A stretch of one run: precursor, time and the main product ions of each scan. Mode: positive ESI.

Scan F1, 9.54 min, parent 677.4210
mass/charge	RA
141.104	12
151.118	11
195.110	10
218.118	10
225.221	19
233.091	11
264.269	10
311.257	13
319.078	10
333.181	11
389.267	10
454.408	10
455.345	11
495.265	22
504.285	10
505.286	34
506.268	11
535.468	11
547.273	10
551.326	35
552.336	12
562.505	10
566.316	11
607.387	30
608.381	21
610.511	11
617.402	31
619.412	22
633.357	11
663.443	15
663.562	10
674.463	17
675.464	13
675.471	17
675.535	14
677.423	100

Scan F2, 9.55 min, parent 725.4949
mass/charge	RA
175.130	9
184.070	36
185.077	14
234.153	13
253.117	10
254.156	11
260.160	13
277.154	17
288.155	11
300.160	20
306.171	50
307.171	13
318.168	19
320.181	17
324.184	17
328.150	14
329.155	10
346.164	100
347.166	30
348.198	11
364.174	33
365.176	30
366.191	18
392.285	11
402.238	14
403.220	15
420.237	27
421.242	10
476.304	21
491.337	13
523.466	11
605.564	11
668.489	9
670.427	22
685.435	51
686.445	18

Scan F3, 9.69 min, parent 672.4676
mass/charge	RA
95.080	13
121.093	15
125.091	13
132.098	45
146.032	13
177.090	14
194.137	13
205.083	22
207.098	38
213.112	13
219.062	21
227.131	13
235.243	13
246.152	13
254.136	24
261.074	41
262.075	14
279.086	100
280.087	27
290.138	15
291.204	13
293.250	13
297.095	66
298.102	17
299.109	13
309.104	14
353.158	31
386.155	15
463.288	14
477.299	14
478.320	15
485.281	26
558.462	13
560.331	16
562.340	19
670.431	40

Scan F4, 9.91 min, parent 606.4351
mass/charge	RA
115.079	9
131.084	9
162.068	9
171.118	11
177.979	9
189.125	18
190.123	15
196.114	9
199.120	10
207.137	12
215.133	10
217.120	13
218.128	13
235.133	39
245.113	12
258.146	70
276.158	100
277.167	9
281.147	9
294.167	14
295.176	9
304.154	19
322.164	53
323.170	16
336.184	33
337.183	11
364.174	30
382.185	23
434.289	64
435.299	18
436.305	12
448.342	9
449.310	11
486.351	11
494.309	13
606.435	49

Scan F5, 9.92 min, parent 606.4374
mass/charge	RA
107.876	7
123.116	7
147.076	6
189.122	8
207.136	8
217.121	18
219.134	11
222.105	7
230.153	7
234.146	13
235.134	14
236.132	12
245.114	7
250.194	7
258.146	65
259.148	14
266.104	9
276.159	100
277.162	13
294.170	10
304.156	16
322.163	55
323.171	10
336.181	38
337.181	7
338.183	10
364.177	17
365.185	14
382.185	6
434.286	63
448.313	7
452.292	7
486.346	8
494.312	10
495.317	14
606.435	42

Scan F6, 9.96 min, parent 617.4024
mass/charge	RA
90.972	5
126.056	6
136.082	5
155.055	5
159.076	5
167.070	6
176.997	5
179.173	4
183.213	5
195.105	5
209.077	5
215.846	5
234.083	5
234.159	6
237.113	5
242.274	5
267.182	5
301.163	6
337.269	7
340.218	4
369.360	6
375.142	7
393.148	10
419.315	4
445.314	5
476.337	5
504.312	6
505.276	34
506.293	8
509.392	5
559.520	5
561.473	5
615.486	26
615.582	20
615.690	5
617.402	100

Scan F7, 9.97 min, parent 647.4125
mass/charge	RA
93.075	9
101.068	14
107.087	8
121.098	8
161.096	8
184.069	8
199.104	9
204.108	8
216.131	8
227.104	14
235.134	27
235.194	9
245.110	7
251.087	16
263.126	19
264.129	12
264.266	23
280.129	7
281.136	59
282.141	16
299.147	15
333.206	7
336.212	10
363.144	12
382.227	8
475.265	20
475.333	12
492.321	8
523.412	8
535.283	25
535.320	9
548.379	7
587.390	19
588.391	9
645.472	24
647.414	100

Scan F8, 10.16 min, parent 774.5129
mass/charge	RA
184.071	46
185.075	8
234.134	3
260.169	3
277.103	7
288.157	4
295.116	19
296.118	9
305.140	3
306.172	3
316.157	3
317.151	3
332.153	3
334.163	13
334.207	3
335.160	5
337.128	4
351.178	11
352.175	4
353.183	3
374.156	3
387.283	3
408.244	3
431.214	3
444.201	3
465.302	4
600.337	3
662.381	3
712.470	3
714.488	10
715.495	5
717.450	3
756.551	3
772.493	32
772.601	3
774.512	100

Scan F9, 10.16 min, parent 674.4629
mass/charge	RA
101.066	52
145.086	18
165.086	15
181.082	23
210.079	15
219.064	28
237.075	28
238.077	16
239.092	57
255.085	15
269.124	17
276.122	17
277.147	17
279.085	25
280.163	15
292.123	18
293.169	25
294.130	87
295.133	19
299.106	15
323.200	16
335.218	83
391.283	100
392.294	27
397.270	19
421.256	59
450.322	17
467.364	15
477.320	28
502.308	21
562.339	23
614.432	24
671.464	41
671.480	23
672.454	21
674.460	77

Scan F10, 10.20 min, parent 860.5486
mass/charge	RA
89.057	6
112.043	5
184.072	7
191.130	12
193.171	6
227.068	6
283.023	6
285.016	6
321.132	7
322.106	6
342.174	5
360.185	8
378.187	7
379.197	7
382.157	7
401.185	6
415.177	20
471.230	18
480.293	6
489.247	5
497.110	6
527.306	22
582.237	7
583.374	6
618.508	6
619.289	6
691.454	9
725.560	8
732.428	8
798.506	12
800.523	10
801.534	9
856.572	8
857.577	6
858.533	21
860.545	100

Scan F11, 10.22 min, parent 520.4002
mass/charge	RA
102.106	10
119.076	9
123.116	9
133.100	11
136.075	8
138.048	8
147.081	8
149.093	8
163.072	10
163.114	9
173.093	9
181.117	14
190.048	12
190.120	19
191.105	38
201.103	8
208.136	14
209.116	14
210.119	9
211.129	9
232.130	36
233.138	8
238.115	8
245.033	8
249.839	9
250.144	100
251.147	21
256.121	8
278.137	42
294.139	8
296.148	25
297.149	10
373.376	8
408.274	22
517.363	9
520.399	44

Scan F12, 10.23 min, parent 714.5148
mass/charge	RA
85.036	15
95.082	14
125.136	14
151.034	13
183.068	14
184.072	100
206.138	14
217.085	21
219.061	13
223.111	26
233.076	17
251.091	17
263.088	28
265.068	18
265.254	22
267.085	17
269.101	38
279.086	22
285.087	15
298.104	13
307.080	58
307.169	13
308.087	18
308.154	20
325.090	35
325.166	21
335.158	15
381.150	24
398.148	13
523.558	14
542.494	19
572.506	13
576.504	15
577.518	71
666.478	19
712.475	16

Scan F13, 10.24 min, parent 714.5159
mass/charge	RA
136.093	17
137.130	14
159.137	14
171.141	15
173.053	14
177.084	14
180.012	16
183.079	15
184.073	100
184.888	15
207.063	19
212.083	14
219.065	19
233.081	29
235.096	18
239.233	19
249.073	20
252.091	15
263.092	21
269.102	24
277.155	17
289.066	17
307.078	76
308.149	28
308.210	15
325.091	32
339.296	16
350.194	21
352.142	23
353.147	18
381.158	31
382.166	22
496.225	16
573.490	19
575.501	38
577.517	49

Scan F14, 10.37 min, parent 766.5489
mass/charge	RA
91.049	21
96.964	22
101.067	45
120.961	31
150.137	20
164.006	64
184.071	100
185.073	28
191.100	21
226.949	20
267.137	24
305.148	24
317.222	21
317.298	22
328.150	22
334.162	20
339.290	26
345.217	24
346.164	27
347.167	21
351.171	33
364.172	22
371.198	29
389.207	83
390.205	29
463.283	28
467.258	20
477.320	22
603.532	30
604.532	20
606.419	29
625.516	72
627.536	62
628.531	22
710.508	27
763.517	44

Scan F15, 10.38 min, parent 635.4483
mass/charge	RA
117.090	8
119.082	9
124.083	6
125.089	8
127.089	8
161.098	7
264.119	7
265.157	8
311.283	18
331.289	6
336.279	7
340.279	5
355.071	8
365.188	6
381.206	6
402.411	6
409.388	8
410.198	8
411.186	9
419.230	6
459.325	7
466.400	6
505.307	6
511.401	7
512.724	7
513.462	6
521.303	8
522.365	5
523.320	12
523.354	8
524.323	8
530.104	6
577.151	9
603.540	6
633.434	39
635.445	100

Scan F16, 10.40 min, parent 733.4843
mass/charge	RA
74.952	5
109.098	5
111.117	5
114.100	5
147.121	5
151.098	5
162.132	6
184.071	100
185.074	13
195.001	5
207.063	5
261.075	5
279.084	22
280.123	4
298.086	5
298.114	5
306.140	4
334.186	5
376.195	4
397.105	4
521.296	5
536.310	5
561.269	4
561.338	15
562.343	7
589.511	7
603.355	5
618.388	6
621.358	8
622.392	5
667.437	5
697.477	5
730.518	12
731.529	13
731.608	6
733.490	90

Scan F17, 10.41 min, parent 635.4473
mass/charge	RA
98.059	10
101.094	11
109.098	11
123.089	10
173.146	14
177.118	11
195.104	12
196.069	12
226.031	10
267.091	12
267.214	13
269.111	8
297.170	8
311.290	9
341.295	10
351.220	8
352.256	10
391.173	10
405.252	10
439.263	9
440.322	11
502.317	8
503.273	10
503.299	9
521.630	9
522.314	12
523.319	34
533.069	10
534.378	8
593.362	9
593.590	10
621.415	11
632.487	9
632.597	14
633.428	100
635.445	100

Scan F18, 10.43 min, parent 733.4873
mass/charge	RA
124.044	4
124.998	4
135.115	4
161.088	4
181.008	4
184.071	86
185.076	13
189.091	4
233.079	5
236.098	5
237.138	5
264.120	5
279.086	11
280.090	6
297.098	8
298.096	9
332.047	4
380.035	4
427.299	5
467.382	4
481.370	4
490.520	4
503.304	4
509.233	4
561.340	7
562.337	4
563.347	5
593.514	4
593.616	4
621.358	11
633.585	5
673.462	16
730.518	12
731.494	4
731.717	4
733.485	100

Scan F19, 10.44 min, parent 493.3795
mass/charge	RA
53.074	14
97.062	13
109.064	28
125.058	17
133.061	13
135.038	14
137.056	17
153.847	14
177.111	13
181.048	50
185.099	15
188.068	15
194.156	14
209.132	17
216.012	13
231.108	13
271.046	14
327.121	18
340.320	16
365.172	13
383.208	21
405.327	100
406.326	52
406.372	15
407.323	18
416.333	14
433.323	86
434.327	18
451.331	45
452.332	33
454.329	18
454.379	13
454.459	13
455.036	14
491.357	16
493.377	18

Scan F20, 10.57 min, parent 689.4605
mass/charge	RA
69.070	17
95.082	16
101.068	56
120.962	15
133.085	13
157.127	12
167.152	14
177.095	15
184.071	23
199.057	12
207.992	16
217.191	12
233.081	14
258.152	15
277.125	15
279.091	12
282.154	12
284.255	13
307.217	15
323.146	14
406.295	13
456.220	13
459.278	13
507.445	12
541.420	12
549.494	19
577.335	18
612.277	15
631.455	13
633.535	13
685.635	12
686.440	14
686.582	13
687.475	29
687.517	18
689.459	100

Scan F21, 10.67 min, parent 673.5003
mass/charge	RA
119.083	19
120.084	11
133.084	11
137.057	10
166.089	11
208.882	11
219.079	12
235.240	11
262.224	12
262.250	11
292.073	11
333.207	11
335.249	14
339.286	15
340.287	13
357.214	11
382.185	12
391.238	11
405.905	10
414.177	11
416.028	12
461.290	17
489.314	12
529.419	11
532.419	10
533.373	12
536.504	24
618.316	10
620.503	11
633.334	13
633.609	12
645.513	15
670.617	11
671.487	100
671.580	14
673.499	42

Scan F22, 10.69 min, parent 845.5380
mass/charge	RA
146.975	32
159.061	14
181.158	17
184.071	21
197.089	20
200.957	25
208.101	15
234.080	15
252.270	15
257.118	16
272.255	18
291.225	16
293.131	20
297.097	15
303.120	15
305.157	14
339.111	14
349.134	17
487.328	19
518.494	23
618.519	15
661.627	16
672.430	17
707.458	17
721.472	26
741.425	17
743.044	14
780.549	15
782.573	15
787.544	16
813.528	17
841.566	25
842.577	88
843.595	20
843.607	15
845.539	100

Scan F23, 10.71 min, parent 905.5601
mass/charge	RA
115.071	12
168.987	13
304.123	12
306.001	15
313.175	13
320.151	15
322.131	15
343.080	12
350.131	11
356.219	17
368.143	14
385.276	18
406.191	13
407.192	14
418.189	23
424.205	31
430.278	15
455.527	13
462.251	11
467.226	13
493.297	12
507.307	12
523.249	13
569.025	11
572.301	14
738.549	40
739.550	27
760.529	15
780.547	20
789.442	12
789.492	12
826.032	13
836.655	17
902.595	92
903.595	68
905.562	100

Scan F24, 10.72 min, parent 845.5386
mass/charge	RA
101.098	18
148.083	11
156.020	12
184.074	12
184.124	12
186.131	12
208.000	11
212.123	12
264.269	12
266.286	12
302.136	11
322.135	11
331.116	12
334.198	11
349.124	18
351.127	11
367.139	19
417.156	14
452.266	11
466.213	11
470.355	11
537.518	12
587.452	12
597.462	11
647.454	11
686.623	11
721.462	11
780.551	54
781.543	15
782.562	16
785.532	12
788.487	11
789.515	12
842.576	41
843.585	16
845.537	100

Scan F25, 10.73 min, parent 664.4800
mass/charge	RA
101.091	13
101.133	12
126.074	17
134.067	16
173.155	12
175.130	16
179.048	16
211.069	13
231.225	14
245.130	13
263.185	14
273.234	16
279.141	12
281.137	14
284.772	16
290.204	13
290.277	20
293.209	23
309.123	12
312.297	12
352.307	13
384.182	13
397.314	13
436.221	13
437.220	14
440.223	25
469.357	12
492.333	25
530.354	17
550.370	18
552.357	64
553.361	27
554.361	19
661.466	43
662.490	52
664.480	100

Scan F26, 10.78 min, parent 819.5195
mass/charge	RA
101.064	6
111.075	6
120.913	8
183.116	6
184.071	21
231.104	6
264.261	9
265.106	10
265.270	6
267.080	7
283.119	21
285.123	8
295.121	6
305.099	12
305.983	6
323.111	28
324.119	9
328.981	6
344.125	6
379.263	6
381.166	6
385.178	6
422.200	6
467.380	6
557.395	6
588.375	6
636.617	9
677.629	7
699.477	6
742.284	6
759.497	11
760.503	9
815.558	22
816.555	37
817.559	23
819.521	100

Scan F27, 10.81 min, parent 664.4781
mass/charge	RA
101.069	7
117.086	8
130.048	11
132.099	8
152.072	7
171.094	7
227.194	14
247.981	9
262.143	7
278.136	12
279.159	8
280.287	7
282.277	7
311.302	7
313.199	8
324.141	9
340.289	7
365.230	7
367.235	8
420.230	8
437.278	7
440.235	8
441.228	7
492.329	14
506.371	7
522.484	7
538.531	8
549.373	7
550.371	20
552.350	16
553.356	12
605.458	12
648.531	7
662.492	100
662.641	9
664.474	71

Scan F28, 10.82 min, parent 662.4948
mass/charge	RA
97.075	8
101.068	7
124.085	15
173.128	6
189.082	6
205.077	7
218.188	7
233.031	6
242.113	6
282.275	6
291.241	6
324.147	6
336.217	7
381.329	7
393.198	6
417.281	7
417.358	6
419.302	7
421.250	6
438.253	10
441.228	6
447.320	6
533.336	6
550.366	16
551.367	7
552.359	17
553.313	7
553.369	8
569.413	6
592.477	7
625.244	7
659.568	7
660.474	13
660.586	9
660.643	6
662.494	100

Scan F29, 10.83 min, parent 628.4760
mass/charge	RA
113.134	12
125.018	15
135.118	11
149.057	49
151.112	12
177.052	28
177.107	11
178.054	13
189.087	11
193.050	19
195.060	15
218.764	11
221.043	25
222.044	13
223.127	15
237.106	11
239.054	100
240.057	46
241.067	12
249.185	11
253.107	22
257.065	12
263.161	11
267.117	13
283.116	11
295.118	34
313.129	27
314.305	12
315.271	12
321.221	13
376.284	14
425.253	12
425.384	12
613.480	11
626.453	12
626.597	11

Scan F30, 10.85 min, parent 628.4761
mass/charge	RA
112.045	9
123.114	8
149.062	32
165.054	11
167.028	17
169.045	9
169.077	8
169.095	9
177.052	22
178.058	9
179.036	9
191.102	11
195.064	20
197.085	17
213.065	9
221.045	34
222.044	9
223.057	10
224.133	9
239.053	100
240.134	10
241.068	32
251.119	8
253.108	25
267.120	8
269.140	9
279.137	9
295.114	22
296.174	9
297.133	15
313.126	16
336.998	10
349.249	9
369.184	11
425.266	10
535.404	8

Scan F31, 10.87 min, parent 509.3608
mass/charge	RA
109.098	9
137.092	10
143.082	10
146.104	10
149.140	12
149.971	8
163.098	12
163.164	9
167.070	7
174.105	6
205.124	8
211.068	7
245.139	9
260.238	12
265.907	7
285.115	12
286.107	10
298.970	6
308.336	8
309.174	9
315.198	7
324.698	8
334.813	6
343.132	7
354.664	8
394.201	11
397.237	46
397.329	7
398.240	27
406.178	8
410.404	7
421.345	9
424.792	7
467.356	8
507.460	7
509.360	100

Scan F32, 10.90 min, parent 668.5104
mass/charge	RA
101.068	12
102.068	13
103.071	15
133.100	15
138.009	11
145.098	12
167.106	11
176.068	14
188.081	14
189.082	13
207.100	23
212.066	12
215.064	12
226.955	12
227.125	11
233.078	15
235.096	48
251.089	15
261.074	34
262.260	15
278.099	13
279.087	100
280.085	28
297.097	54
311.290	20
313.235	13
322.717	12
339.287	16
367.246	13
413.232	12
423.179	11
434.251	11
459.146	15
665.482	23
665.550	14
666.506	13

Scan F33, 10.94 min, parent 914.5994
mass/charge	RA
101.068	17
176.110	11
217.136	10
257.112	11
305.978	13
322.143	10
323.114	15
325.090	13
335.221	10
351.108	13
351.195	10
354.107	10
376.163	11
377.123	13
378.195	26
379.197	11
412.231	11
418.189	24
425.175	12
490.316	14
504.277	11
507.205	10
575.494	12
607.378	10
618.506	10
625.526	10
663.405	10
721.484	10
781.563	14
834.633	12
854.302	10
856.609	14
858.616	11
911.611	10
912.638	10
914.603	100

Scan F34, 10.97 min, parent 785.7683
mass/charge	RA
87.062	10
96.935	7
125.023	8
134.116	14
136.872	7
145.119	7
147.012	26
165.026	8
173.146	8
178.158	8
184.113	100
185.115	22
201.205	7
202.157	7
305.227	7
357.272	7
503.457	7
529.479	12
542.611	8
572.654	8
599.635	12
600.642	10
615.636	7
626.914	7
666.662	11
722.647	14
722.716	11
723.646	16
724.661	14
725.688	10
748.751	7
758.925	8
781.758	8
782.742	9
783.690	8
783.871	14

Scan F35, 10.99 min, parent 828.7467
mass/charge	RA
97.121	10
112.119	11
115.128	11
140.121	10
164.045	10
181.094	10
182.144	10
184.113	19
187.196	12
207.130	10
237.874	12
240.213	10
254.155	10
277.216	10
332.215	11
334.240	12
352.258	11
374.251	12
376.245	10
392.263	12
396.320	12
448.328	16
460.433	11
465.415	10
468.401	11
544.417	10
549.522	13
581.546	10
631.785	13
647.641	10
769.718	10
772.843	10
825.794	14
826.034	10
826.737	11
828.741	100

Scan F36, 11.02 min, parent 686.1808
mass/charge	RA
133.083	13
158.946	13
166.092	16
200.839	14
222.120	16
223.062	42
224.062	12
225.059	39
227.164	16
267.016	13
281.049	28
287.704	13
295.120	20
297.083	61
298.083	22
299.060	44
300.060	22
311.107	14
312.111	13
354.161	13
355.068	97
356.070	35
357.064	12
371.099	100
372.101	32
372.140	15
374.102	13
428.228	12
429.087	33
550.808	12
565.635	13
568.149	14
615.496	25
617.503	19
683.455	13
683.494	21

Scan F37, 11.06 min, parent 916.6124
mass/charge	RA
101.067	8
226.952	11
294.191	6
314.170	6
321.130	8
322.142	11
351.118	11
354.170	8
376.177	7
378.186	8
389.173	6
407.166	6
407.200	7
423.167	6
424.243	7
465.947	7
474.257	8
483.348	6
492.274	7
520.298	6
538.298	6
547.408	7
551.326	6
554.313	6
611.382	7
735.489	6
751.321	7
751.457	6
780.538	8
794.601	6
856.594	8
912.642	7
913.583	13
913.634	12
914.593	36
916.611	100

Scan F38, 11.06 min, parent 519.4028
mass/charge	RA
133.084	11
151.093	11
162.046	9
179.098	12
184.883	9
190.899	10
202.173	11
214.048	9
220.140	12
237.145	25
244.162	11
328.845	12
333.185	9
368.082	8
377.238	10
381.327	8
391.289	10
393.865	11
397.254	11
407.257	8
408.497	7
411.274	8
435.307	12
448.293	8
477.361	10
477.400	8
478.370	11
480.429	10
482.055	8
498.486	8
502.844	7
516.356	8
517.224	10
517.314	11
517.418	9
519.403	100

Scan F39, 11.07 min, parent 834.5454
mass/charge	RA
53.977	7
112.046	7
124.082	27
126.098	6
162.046	6
184.071	29
212.126	8
214.082	7
215.172	6
233.166	7
277.118	11
295.115	23
295.190	7
296.118	14
307.171	6
334.165	14
349.171	6
352.135	6
352.179	7
400.265	7
443.211	6
597.497	7
652.599	6
658.435	11
770.552	9
771.554	14
773.525	7
780.542	14
786.558	6
788.260	7
797.501	6
808.270	9
830.571	60
831.577	100
832.587	49
834.537	58

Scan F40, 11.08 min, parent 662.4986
mass/charge	RA
124.080	4
164.060	3
179.099	4
283.255	4
291.195	5
312.301	3
327.341	4
334.992	5
336.172	4
337.167	5
364.204	3
370.024	3
379.204	3
384.338	5
394.261	4
420.308	7
421.239	4
423.229	3
437.701	3
438.252	7
449.339	3
497.245	4
550.371	19
550.431	4
551.374	15
553.365	4
578.379	3
603.464	3
615.361	3
619.293	4
628.593	4
659.494	3
660.532	3
660.639	3
660.726	4
662.499	100

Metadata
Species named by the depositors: Homo sapiens
MS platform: maXis
Preparation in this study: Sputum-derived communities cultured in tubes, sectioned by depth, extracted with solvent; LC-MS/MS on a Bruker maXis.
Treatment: untreated
Material: sputum culture section
Project: 3D WinCF Tubes
Tags: cystic fibrosis
MassIVE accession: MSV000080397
